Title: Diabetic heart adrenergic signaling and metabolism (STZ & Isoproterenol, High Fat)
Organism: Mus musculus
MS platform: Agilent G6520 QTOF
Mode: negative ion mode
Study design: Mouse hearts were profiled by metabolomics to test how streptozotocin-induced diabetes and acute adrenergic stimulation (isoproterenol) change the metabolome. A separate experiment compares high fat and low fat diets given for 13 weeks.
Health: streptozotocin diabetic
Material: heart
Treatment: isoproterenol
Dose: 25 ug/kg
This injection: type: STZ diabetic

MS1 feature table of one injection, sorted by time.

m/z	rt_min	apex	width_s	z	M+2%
275.204	18.70	1.0e3	64	-	-
261.058	18.71	2.3e3	7	-	-
144.056	18.71	1.2e3	12	-	-
170.036	18.71	9.8e2	8	-	-
71.008	18.75	2.9e3	10	-	-
310.884	18.75	1.2e3	12	-	-
325.011	18.75	8.8e2	13	-	-
407.261	18.76	3.1e3	226	-	-
219.061	18.76	1.3e3	8	-	-
205.058	18.76	9.7e2	12	-	-
635.098	18.78	1.3e3	9	-	-
203.049	18.80	1.5e3	7	-	-
116.952	18.80	8.9e2	8	-	-
322.028	18.81	1.3e3	11	-	-
156.020	18.83	1.4e3	8	-	-
112.038	18.83	8.5e2	11	-	-
114.011	18.85	1.5e3	9	-	-
88.034	18.85	1.2e3	8	-	-
161.035	18.86	2.2e3	8	-	-
457.122	18.86	1.1e3	12	-	-
628.029	18.88	4.2e3	9	-	-
629.100	18.88	1.6e3	11	1	-
177.028	18.88	1.2e3	7	-	-
200.044	18.88	9.4e2	6	-	-
435.262	18.88	8.8e2	28	-	-
145.042	18.90	2.5e3	9	-	-
644.002	18.90	2.3e3	10	1	-
250.990	18.90	1.9e3	6	-	-
126.046	18.90	1.0e3	6	-	-
82.060	18.91	1.9e3	8	-	-
103.033	18.91	1.7e3	6	-	-
211.045	18.91	9.8e2	6	-	-
173.948	18.91	8.5e2	6	-	-
413.096	18.93	2.3e3	9	1	-
303.034	18.93	1.3e3	6	-	-
131.026	18.93	1.1e3	4	-	-
173.071	18.95	2.0e3	6	-	-
536.044	18.95	1.6e3	8	-	-
138.981	18.95	1.5e3	11	-	-
288.027	18.96	2.7e3	6	-	-
157.001	19.00	1.8e3	9	-	-
348.010	19.00	1.6e3	10	-	-
72.012	19.00	1.0e3	13	-	-
280.025	19.00	8.3e2	13	-	-
304.980	19.01	1.7e3	8	-	-
600.086	19.01	1.4e3	9	-	-
238.977	19.01	1.1e3	26	-	-
116.952	19.01	8.5e2	6	-	-
386.951	19.03	4.1e3	11	1	17
136.976	19.03	2.5e3	18	-	-
158.004	19.03	1.7e3	14	-	-
190.960	19.03	1.3e3	18	-	-
278.023	19.05	3.4e3	12	-	-
174.959	19.05	2.6e3	14	-	-
170.959	19.05	2.3e3	16	-	-
542.043	19.05	1.4e3	9	-	-
192.955	19.05	9.2e2	9	-	-
300.033	19.06	4.8e3	10	1	-
74.018	19.06	1.3e3	9	-	-
87.002	19.06	1.0e3	14	-	-
565.023	19.08	3.8e3	13	1	-
439.108	19.10	8.5e2	10	-	-
72.987	19.11	1.9e3	17	-	-
235.978	19.16	3.4e3	29	-	-
313.953	19.16	2.3e3	29	-	-
408.264	19.20	9.9e2	18	-	-
134.885	19.21	1.1e3	83	-	-
315.950	19.23	1.7e3	32	-	-
390.234	19.23	8.9e2	23	-	-
275.204	19.23	8.6e2	30	-	-
395.070	19.26	3.2e3	11	1	-
582.037	19.28	4.7e3	9	1	7
598.011	19.30	2.0e3	10	1	-
568.039	19.30	1.1e3	11	-	-
255.072	19.30	9.4e2	9	-	-
463.248	19.30	9.3e2	22	-	-
346.038	19.30	8.7e2	8	-	-
338.049	19.31	3.1e3	10	1	-
316.950	19.31	1.1e3	15	-	-
238.971	19.31	1.0e3	9	-	-
261.022	19.33	2.0e3	5	-	-
489.256	19.33	1.2e3	72	-	-
231.009	19.34	3.4e3	8	-	-
618.061	19.34	1.2e3	10	-	-
286.953	19.36	3.2e3	10	-	-
480.990	19.36	2.1e3	7	-	-
332.964	19.36	1.2e3	8	-	-
496.963	19.36	1.2e3	7	-	-
168.974	19.36	1.1e3	7	-	-
307.063	19.36	8.8e2	11	-	-
160.951	19.36	8.5e2	21	-	-
444.914	19.38	1.7e3	11	-	-
822.072	19.38	1.6e3	17	1	-
169.015	19.38	1.0e3	5	-	-
210.920	19.38	9.0e2	14	-	-
462.924	19.39	3.0e3	10	1	-
587.083	19.39	2.7e3	8	-	-
370.998	19.39	1.4e3	11	-	-
410.944	19.39	1.2e3	9	-	-
536.073	19.39	9.7e2	10	-	-
792.104	19.39	9.0e2	16	-	-
252.942	19.39	8.7e2	12	-	-
402.009	19.41	2.4e3	10	-	-
391.552	19.41	2.1e3	14	-	-
424.958	19.41	1.6e3	8	-	-
351.038	19.41	1.4e3	10	-	-
1035.967	19.41	1.4e3	8	-	-
247.036	19.41	1.0e3	7	-	-
422.988	19.43	2.8e3	12	-	-
807.091	19.43	2.2e3	15	1	-
424.950	19.43	1.6e3	7	-	-
174.944	19.43	1.1e3	11	-	-
313.952	19.43	1.0e3	4	-	-
300.033	19.44	4.0e3	10	1	-
78.953	19.44	3.9e3	14	-	-
364.984	19.44	2.8e3	10	-	-
438.960	19.44	1.1e3	10	-	-
305.027	19.44	1.0e3	22	-	-
978.105	19.44	9.0e2	6	-	-
529.079	19.46	2.6e3	8	1	-
290.927	19.46	2.2e3	9	-	-
359.071	19.46	2.1e3	33	1	-
230.949	19.46	1.7e3	8	-	-
380.956	19.46	1.2e3	5	-	-
152.984	19.46	9.9e2	9	-	-
386.914	19.48	3.1e3	6	1	-
404.919	19.48	2.7e3	10	1	20
252.995	19.48	1.2e3	9	-	-
272.872	19.48	1.0e3	9	-	-
482.897	19.48	9.5e2	6	-	-
431.014	19.49	1.7e3	10	-	-
464.889	19.49	1.0e3	5	-	-
307.063	19.49	9.5e2	8	-	-
358.074	19.51	4.5e3	31	-	-
437.038	19.51	2.0e3	9	-	-
435.046	19.53	2.5e3	30	-	-
194.896	19.53	2.3e3	51	-	-
264.025	19.53	9.7e2	6	-	-
554.089	19.54	2.0e3	8	-	-
111.000	19.56	2.2e3	9	-	-
129.011	19.56	1.8e3	10	-	-
519.027	19.56	1.7e3	9	-	-
495.043	19.56	1.5e3	8	-	-
332.964	19.56	9.0e2	12	-	-
286.898	19.58	3.3e3	13	-	-
275.009	19.58	2.5e3	6	-	-
288.895	19.58	1.9e3	8	-	-
231.001	19.58	1.7e3	10	-	-
302.927	19.58	1.1e3	10	-	-
489.020	19.59	2.4e3	8	-	-
234.909	19.59	1.6e3	14	-	-
198.985	19.59	1.5e3	17	-	-
316.963	19.59	1.1e3	14	-	-
174.943	19.59	1.0e3	6	-	-
510.999	19.59	9.7e2	6	-	-
481.018	19.61	2.7e3	7	-	-
168.978	19.61	8.5e2	16	-	-
270.955	19.63	2.1e3	6	-	-
292.878	19.63	1.4e3	14	-	-
206.056	19.64	4.6e3	8	-	-
266.075	19.64	1.9e3	9	-	-
348.940	19.64	1.1e3	9	-	-
356.974	19.66	1.2e3	10	-	-
266.925	19.68	3.6e3	8	-	-
564.028	19.68	2.5e3	7	1	-
486.053	19.68	1.2e3	6	-	-
552.076	19.68	1.1e3	8	-	-
480.047	19.69	3.3e3	5	-	-
110.977	19.69	1.5e3	6	-	-
272.868	19.69	1.2e3	44	-	-
188.952	19.69	1.1e3	5	-	-
134.905	19.71	2.3e3	9	-	-
174.931	19.71	2.2e3	4	-	-
455.038	19.71	1.5e3	5	-	-
330.874	19.71	1.3e3	6	-	-
216.898	19.71	1.3e3	8	-	-
664.090	19.71	1.1e3	9	-	-
212.997	19.71	9.0e2	7	-	-
324.929	19.74	1.7e3	13	-	-
1017.922	19.74	9.0e2	10	-	-
322.028	19.76	3.0e3	9	-	-
731.064	19.76	2.7e3	7	1	20
513.021	19.76	2.1e3	29	1	25
236.979	19.76	1.7e3	11	-	-
257.912	19.76	9.3e2	9	-	-
747.035	19.78	1.1e3	8	-	-
386.014	19.79	2.0e3	10	-	-
478.963	19.79	1.6e3	8	-	-
338.031	19.79	9.4e2	16	-	-
272.074	19.81	3.7e3	14	1	-
655.079	19.81	3.7e3	12	1	17
258.907	19.81	3.0e3	65	-	-
504.053	19.81	2.5e3	9	-	-
230.009	19.81	2.4e3	14	-	-
661.099	19.81	1.5e3	12	1	-
143.037	19.81	1.1e3	11	-	-
671.053	19.83	2.8e3	12	1	25
354.026	19.83	1.1e3	16	-	-
344.995	19.83	1.0e3	11	-	-
693.031	19.84	1.0e3	12	1	-
